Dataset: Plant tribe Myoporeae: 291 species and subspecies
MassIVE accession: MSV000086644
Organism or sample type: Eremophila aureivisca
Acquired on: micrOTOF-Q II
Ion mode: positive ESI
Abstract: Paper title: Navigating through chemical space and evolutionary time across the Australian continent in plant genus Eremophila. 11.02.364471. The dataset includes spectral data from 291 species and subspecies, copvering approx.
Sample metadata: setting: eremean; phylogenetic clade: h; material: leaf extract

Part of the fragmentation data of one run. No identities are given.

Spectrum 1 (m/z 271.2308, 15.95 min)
strong (>30%): 109.1004 81.0686 95.0848 107.0850 105.0700 93.0693 121.1019 135.1189 119.0849 147.1176 79.0556 149.1337 175.1499 215.1792 123.1163
medium (5-30%): 161.1305 159.1144 201.1646 133.1016 187.1485 69.0692 163.1487 67.0557 177.1671 91.0527 145.1059 108.0888 97.1014

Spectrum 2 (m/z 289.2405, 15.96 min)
strong (>30%): 135.1159 81.0701 107.0848 111.1156 95.0854 69.0694 93.0704 105.0692 109.1031 119.0878 161.1295 149.1308
medium (5-30%): 121.1018 133.0989 177.1579 145.1012 147.1145 120.0893 136.1191 163.1459 175.1488 137.1292 271.2575 83.0883 201.1643 79.0537 67.0538 215.1858

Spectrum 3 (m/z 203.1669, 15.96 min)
strong (>30%): 105.0698 147.1163 119.0855 133.0999 91.0553 81.0697 95.0849
medium (5-30%): 93.0689 161.1319 67.0543 109.1007 107.0860 79.0527 121.0987 148.1192 106.0735 69.0689 145.1030 117.0697 120.0882 160.1249 175.1472 134.1040 131.0855 92.0564
weak (<5%): 159.1179 103.0537 77.0372

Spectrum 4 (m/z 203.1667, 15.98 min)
strong (>30%): 105.0703 119.0837 147.1161 91.0535 133.1013
medium (5-30%): 79.0534 95.0849 109.1025 161.1333 93.0690 81.0702 67.0542 145.0996 106.0723 69.0695 121.1010 148.1247 107.0862 131.0865 77.0384 117.0670 134.1024
weak (<5%): 175.1462 123.1154 160.1245 92.0580

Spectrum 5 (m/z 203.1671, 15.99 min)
strong (>30%): 105.0704 147.1162 133.1007 119.0854 91.0535 81.0682
medium (5-30%): 109.1010 107.0848 95.0848 67.0536 161.1325 93.0698 121.0999 79.0543 145.1012 131.0833 160.1275 106.0753 117.0698 134.1050 69.0705 159.1138 123.1153 120.0887 148.1219 175.1491 77.0381
weak (<5%): 92.0566

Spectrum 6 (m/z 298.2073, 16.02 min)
strong (>30%): 79.0494 121.0908 175.1412 81.0692 162.0951 93.0698 238.1477 96.0894 162.1277 109.1019 133.1012 105.0732 149.1041 122.0885 296.1946

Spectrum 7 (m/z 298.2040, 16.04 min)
strong (>30%): 81.0706 135.1185 162.1027 133.0981 160.1059

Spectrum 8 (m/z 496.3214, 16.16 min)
strong (>30%): 184.0727 104.1061
medium (5-30%): 185.0741 478.3225 191.1094 147.0427 123.1276 313.2793 166.0573 258.0975
weak (<5%): 452.3069

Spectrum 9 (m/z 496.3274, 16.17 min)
strong (>30%): 184.0732 104.1071
medium (5-30%): 191.1068 147.0422 210.1187 478.3255 313.2825 192.1034 240.0984
weak (<5%): 258.1157

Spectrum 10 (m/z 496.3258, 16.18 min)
strong (>30%): 104.1068 184.0717
medium (5-30%): 478.3320 191.1042 105.1085 86.0928 185.0763 314.2579 163.1172 173.0999 89.0718 479.3294 129.0707 258.1202

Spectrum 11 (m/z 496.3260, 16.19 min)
strong (>30%): 184.0736 104.1054
medium (5-30%): 191.1057 478.3239 147.0452 258.1113 185.0687 173.0924 105.1172 186.2106 185.1357 236.1403

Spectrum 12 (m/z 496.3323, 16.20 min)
strong (>30%): 184.0715 104.1062 496.3376
medium (5-30%): 191.1101 86.0947 105.1084 161.1276 147.1089 185.0748 478.3601
weak (<5%): 147.0502 105.0685

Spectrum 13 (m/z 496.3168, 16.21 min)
strong (>30%): 104.1066 184.0749
medium (5-30%): 191.1072 478.3158 185.0782 313.2856 209.1134 107.0942 86.0947 186.1034 480.2831
weak (<5%): 258.1116

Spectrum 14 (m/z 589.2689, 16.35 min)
strong (>30%): 191.1074 381.1703 147.0418
medium (5-30%): 209.1165 273.0787 261.1043 451.2064 571.2609 382.1702 147.1202 405.1558 105.0695 469.2655 145.0995 285.1061 525.2518 452.2485 430.2458 285.0769 192.1115 553.2591 571.3295 91.0541 469.2111 463.2132 146.1217 274.0742 572.2862

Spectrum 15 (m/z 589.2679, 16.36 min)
strong (>30%): 191.1064 381.1693 589.2753 147.0434
medium (5-30%): 209.1172 273.0753 261.1138 382.1753 192.1091 571.2542 91.0527 469.2142 405.1710 317.2136 571.3294 145.1037 451.2106 131.0508 147.1125 173.0934 105.0675
weak (<5%): 285.0798 163.1118 262.1087 149.0668 92.0529

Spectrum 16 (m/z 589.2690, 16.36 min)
strong (>30%): 191.1079 589.2761 381.1674
medium (5-30%): 147.0452 273.0749 261.1111 209.1172 192.1073 382.1726 469.2190 571.2574 285.0776 91.0542
weak (<5%): 451.2189 405.1773 463.2125 274.0728 526.2827 145.1014

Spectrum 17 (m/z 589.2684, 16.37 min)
strong (>30%): 191.1068 381.1717 147.0443
medium (5-30%): 209.1178 273.0775 261.1162 145.0988 192.1089 571.2649 451.2089 405.1729 469.2125 285.0793 163.1132 382.1729 91.0532 173.0926 463.2078 470.2231 148.0514
weak (<5%): 553.2599

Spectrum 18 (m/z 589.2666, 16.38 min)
strong (>30%): 191.1073 381.1697 147.0439
medium (5-30%): 273.0772 209.1180 192.1090 261.1106 382.1716 469.2279 571.2679 145.1001 405.1705 173.0942 572.2627
weak (<5%): 451.2177 163.1092 463.2083 285.0793

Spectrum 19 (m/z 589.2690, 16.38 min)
strong (>30%): 191.1057 589.2760 381.1671 147.0444
medium (5-30%): 273.0757 209.1154 192.1095 382.1695 261.1113 469.2180 571.2702 173.0936 405.1652 285.0751 163.1128 148.0475 145.1021
weak (<5%): 91.0554 571.3331 572.2821 451.2169

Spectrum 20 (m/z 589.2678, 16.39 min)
strong (>30%): 191.1064 381.1682 589.2751 147.0441
medium (5-30%): 209.1185 273.0761 382.1716 192.1109 261.1107 469.2197 571.2709 91.0521 145.0992 451.2072 163.1122 285.0764
weak (<5%): 525.2552 173.0971

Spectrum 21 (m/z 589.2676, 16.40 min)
strong (>30%): 191.1067 589.2748 381.1679 147.0455
medium (5-30%): 273.0792 209.1183 192.1102 261.1120 469.2193 571.2704 382.1709 405.1732 451.2146 148.0455 163.1106 572.2719 145.0992 91.0535
weak (<5%): 147.1150 525.2643 285.0788 210.1185

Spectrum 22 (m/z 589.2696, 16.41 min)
strong (>30%): 191.1067 381.1687 147.0439
medium (5-30%): 209.1172 273.0767 192.1090 469.2235 261.1154 571.2714 382.1714 91.0535 405.1691 145.1000 451.2085 525.2614 572.2726
weak (<5%): 105.0707 285.0741

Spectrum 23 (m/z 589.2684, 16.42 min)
strong (>30%): 191.1068 381.1699 147.0426
medium (5-30%): 209.1160 273.0741 469.2219 571.2626 261.1122 382.1660 145.1014 192.1105 451.2097 163.1090 525.2590 405.1683 173.0947 147.1140 405.2086
weak (<5%): 91.0539 105.0724 148.0462 285.0771 470.2274 525.3204 572.2697

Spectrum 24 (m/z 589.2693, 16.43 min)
strong (>30%): 191.1075 381.1690 147.0448
medium (5-30%): 273.0753 209.1149 469.2215 261.1113 382.1699 192.1110 91.0535 571.2675 285.0783 405.2003 145.1011 148.0458 173.0963 572.3157 274.0780 470.2218 525.2548
weak (<5%): 572.2650 210.1194 163.1116 463.2091 406.1808 553.2601 451.2052

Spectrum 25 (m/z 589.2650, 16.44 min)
strong (>30%): 191.1062 381.1689 147.0436
medium (5-30%): 273.0765 209.1188 192.1116 469.2219 261.1138 382.1758 571.2709 145.1018 163.1109 405.1827 451.2102 91.0540 553.2680 285.0884
weak (<5%): 173.0969

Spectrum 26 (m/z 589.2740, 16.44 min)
strong (>30%): 191.1073 589.2750 381.1670
medium (5-30%): 147.0445 273.0743 209.1154 261.1132 469.2204 173.0962 571.2758 145.1005 192.1106 382.1752 405.1743 91.0530
weak (<5%): 553.2557 274.0724 525.2555 105.0705

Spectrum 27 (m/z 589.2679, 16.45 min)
strong (>30%): 191.1066 381.1711 147.0431
medium (5-30%): 209.1160 273.0773 571.2643 192.1109 469.2276 382.1719 261.1125 91.0548 173.0967 285.0735 285.1149 525.2482 145.1002 405.1725
weak (<5%): 163.1105 470.2191 405.2101 525.2717

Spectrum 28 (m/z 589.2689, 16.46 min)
strong (>30%): 191.1065 381.1712
medium (5-30%): 147.0439 209.1144 273.0762 192.1107 469.2205 261.1146 382.1685 571.2623 145.1001 405.1660 525.2552 451.2107 91.0550 285.0948 274.0857 163.1156 470.2189 526.2740
weak (<5%): 173.0941 553.2688 147.1155

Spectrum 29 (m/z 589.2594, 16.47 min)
strong (>30%): 191.1075 381.1704
medium (5-30%): 273.0752 147.0430 209.1192 469.2234 192.1095 382.1746 571.2633 145.1014 261.1121 405.1743 91.0552 163.1078 553.2523 451.2108 285.0729 274.0751 379.1416 525.2739
weak (<5%): 285.1074 173.0962 571.3503

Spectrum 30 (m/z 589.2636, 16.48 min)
strong (>30%): 191.1063 381.1672 147.0441
medium (5-30%): 273.0766 209.1141 469.2208 192.1093 571.2765 382.1718 163.1112 405.1732 261.1141 91.0546 145.0994 285.0758 451.2150 274.0806 285.1082 572.2727 470.2108 147.1172
weak (<5%): 525.2584 173.0979 379.1451

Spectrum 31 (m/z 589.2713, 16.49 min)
strong (>30%): 589.2771 191.1060 381.1696
medium (5-30%): 273.0752 147.0441 209.1150 469.2240 192.1074 261.1116 382.1707 571.2619 451.2164 285.0819 145.0980 91.0549 405.1787 470.2244 525.2721
weak (<5%): 572.2652 163.1115

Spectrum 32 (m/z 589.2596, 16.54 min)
strong (>30%): 191.1066 381.1696
medium (5-30%): 147.0440 273.0753 209.1178 382.1669 469.2146 261.1095 192.1064 571.2782 285.1138 470.2169 285.0739 405.1600 451.2126 163.1109 145.1001 525.2588 173.0956 572.2666 91.0535 262.1141 379.1444 405.2136

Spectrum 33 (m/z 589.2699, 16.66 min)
strong (>30%): 589.2783 191.1038 381.1671
medium (5-30%): 273.0750 147.0435 209.1112 274.0717 469.2271 261.1055 285.0828 382.1794 147.1153 451.2134 192.1140 470.2170 405.1667 145.1058 571.2784
weak (<5%): 173.0930 105.0704 300.2618 452.2284 553.2451 165.0231 163.1239 311.1537 526.2650 259.0850

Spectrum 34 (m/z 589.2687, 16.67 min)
strong (>30%): 589.2770 191.1055 381.1682
medium (5-30%): 273.0760 147.0434 382.1659 469.2206 261.1070 209.1246 285.0918 405.1777 135.0409 163.1090 147.1159 192.1108 525.2506
weak (<5%): 571.2825 210.1090 381.2337 470.2274 470.2849 383.1933 91.0556 93.0685 572.2627 173.0953

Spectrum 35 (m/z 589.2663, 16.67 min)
strong (>30%): 191.1062 381.1741
medium (5-30%): 273.0770 147.0436 209.1173 192.1074 382.1714 469.2220 261.1111 145.1015 571.2524 173.0940 285.0826 525.2545 91.0553 274.0786 470.2243 259.0969 405.1832 163.1093
weak (<5%): 451.1956 452.2173

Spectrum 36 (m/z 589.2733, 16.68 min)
strong (>30%): 589.2748 191.1067
medium (5-30%): 381.1710 273.0780 147.0430 192.1093 209.1186 469.2186 571.2709 382.1686 261.1147
weak (<5%): 163.1109 405.1674 406.1659 145.1010 274.0788 91.0520 525.2662 173.1025 210.1180 382.2277 285.1147

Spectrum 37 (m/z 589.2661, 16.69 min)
strong (>30%): 191.1066 381.1696 273.0721 209.1156
medium (5-30%): 147.0443 469.2224 382.1700 261.1079 405.1771 285.0709 192.1089 571.2540 525.2488 145.1042 451.2028 173.1014 274.0817 470.2134 147.1182 163.1178
weak (<5%): 148.0440 259.0936

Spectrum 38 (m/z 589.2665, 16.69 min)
strong (>30%): 191.1061 381.1712
medium (5-30%): 147.0449 209.1164 273.0783 469.2206 261.1157 192.1080 571.2645 382.1706 285.0729 405.1730 274.0858 451.2179 145.0997 470.2294
weak (<5%): 173.0921 147.0829 148.0460 163.1099 553.2599 525.2595

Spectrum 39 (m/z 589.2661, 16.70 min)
strong (>30%): 191.1063 381.1682 273.0760 147.0439
medium (5-30%): 209.1170 469.2292 192.1092 145.1022 261.1113 451.2231 405.1709 274.0731 382.1776 173.0937 571.2675 148.0471 379.1482 285.0772 91.0549 553.2516
weak (<5%): 423.2253 553.2959 193.1135 525.2897 470.2238 147.1177

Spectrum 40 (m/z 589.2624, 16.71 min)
strong (>30%): 191.1060 381.1694 147.0458
medium (5-30%): 273.0753 469.2227 209.1137 91.0537 261.1104 382.1669 285.0692 192.1129 405.1773 571.2496 173.0951 451.2060 145.0977 470.2261
weak (<5%): 147.1192 572.2679 379.1989 274.0817 463.2089 165.0154

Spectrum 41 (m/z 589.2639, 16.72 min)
strong (>30%): 191.1063 381.1695 273.0737
medium (5-30%): 147.0435 261.1109 382.1693 469.2181 571.2712 192.1132 145.0983 209.1203 405.1664 91.0553 285.0823 405.2031 451.2036 274.0801 470.2211 173.0956
weak (<5%): 147.1174 379.1544 572.2767 406.2206 425.2173 105.0705 303.1168

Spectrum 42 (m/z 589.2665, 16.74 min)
strong (>30%): 191.1062 381.1701 147.0434
medium (5-30%): 209.1158 273.0724 192.1097 469.2187 571.2608 382.1697 261.1108 145.1028 91.0542 163.1088 173.0950 451.2045
weak (<5%): 572.2789 285.0828 470.2225 463.2011

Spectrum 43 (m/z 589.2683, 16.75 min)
strong (>30%): 191.1058 589.2751 381.1675 147.0439
medium (5-30%): 209.1153 469.2252 273.0780 192.1095 261.1087 571.2667 145.0984 382.1718 470.2227 451.2083 173.0963 163.1100
weak (<5%): 210.1218 91.0533 147.1174 405.1939 572.2671

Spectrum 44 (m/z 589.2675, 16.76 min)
strong (>30%): 191.1059 147.0428 381.1690
medium (5-30%): 209.1180 273.0766 469.2193 261.1131 382.1714 192.1111 571.2636 163.1117 145.1023 451.2112 285.0774 91.0533 572.2706
weak (<5%): 405.1913 463.2072 470.2329

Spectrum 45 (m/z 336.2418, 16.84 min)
strong (>30%): 175.1112 91.0539 147.1163
medium (5-30%): 105.0682 145.1001 131.0866 157.1041 109.1003 149.0928 193.1242 133.1026 81.0683 95.0840 135.0729 165.1253 107.0877 148.1196 163.1089 176.1149 283.2010 177.0843 92.0558 133.0617 106.0763 173.1201 93.0702 159.1178 109.0677

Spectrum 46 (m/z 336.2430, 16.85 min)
strong (>30%): 175.1132 91.0543 149.0956
medium (5-30%): 147.1130 105.0699 193.1236 157.1005 131.0845 145.0984 95.0832 165.1321 107.0841 81.0729 109.0972 176.1154 133.1163 93.0707 129.0673 283.2097 133.0998 135.1198 133.0657 123.0819 191.1380 92.0559 161.1328 119.0805
weak (<5%): 151.1134

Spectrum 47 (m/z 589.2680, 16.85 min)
strong (>30%): 191.1061 381.1685
medium (5-30%): 147.0443 209.1160 261.1108 469.2214 273.0754 382.1689 192.1093 571.2731 145.1019 91.0542 163.1097
weak (<5%): 285.0744 470.2260

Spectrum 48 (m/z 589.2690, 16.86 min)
strong (>30%): 191.1062 589.2776 381.1674
medium (5-30%): 147.0434 209.1168 469.2217 273.0752 192.1094 261.1102 382.1695 571.2608 145.1004 285.0750 91.0541 470.2253
weak (<5%): 163.1116 274.0782 173.0969

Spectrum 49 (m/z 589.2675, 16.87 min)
strong (>30%): 191.1062 589.2762 381.1686
medium (5-30%): 147.0430 209.1170 469.2189 273.0753 192.1096 382.1718 261.1128 571.2634 91.0554 173.0964
weak (<5%): 145.1005 285.0733 463.2041 470.2262 163.1117

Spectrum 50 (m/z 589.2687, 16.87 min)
strong (>30%): 191.1061 589.2748 381.1676
medium (5-30%): 147.0434 209.1167 273.0746 192.1094 469.2239 382.1704 261.1116 173.0941 571.2612 145.1012 470.2242 91.0544
weak (<5%): 163.1113 285.0764

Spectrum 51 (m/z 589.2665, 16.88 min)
strong (>30%): 191.1064 381.1684
medium (5-30%): 147.0423 209.1173 273.0738 469.2185 261.1120 192.1113 382.1681 91.0540 571.2667 145.0995 285.0760
weak (<5%): 470.2213 173.0940
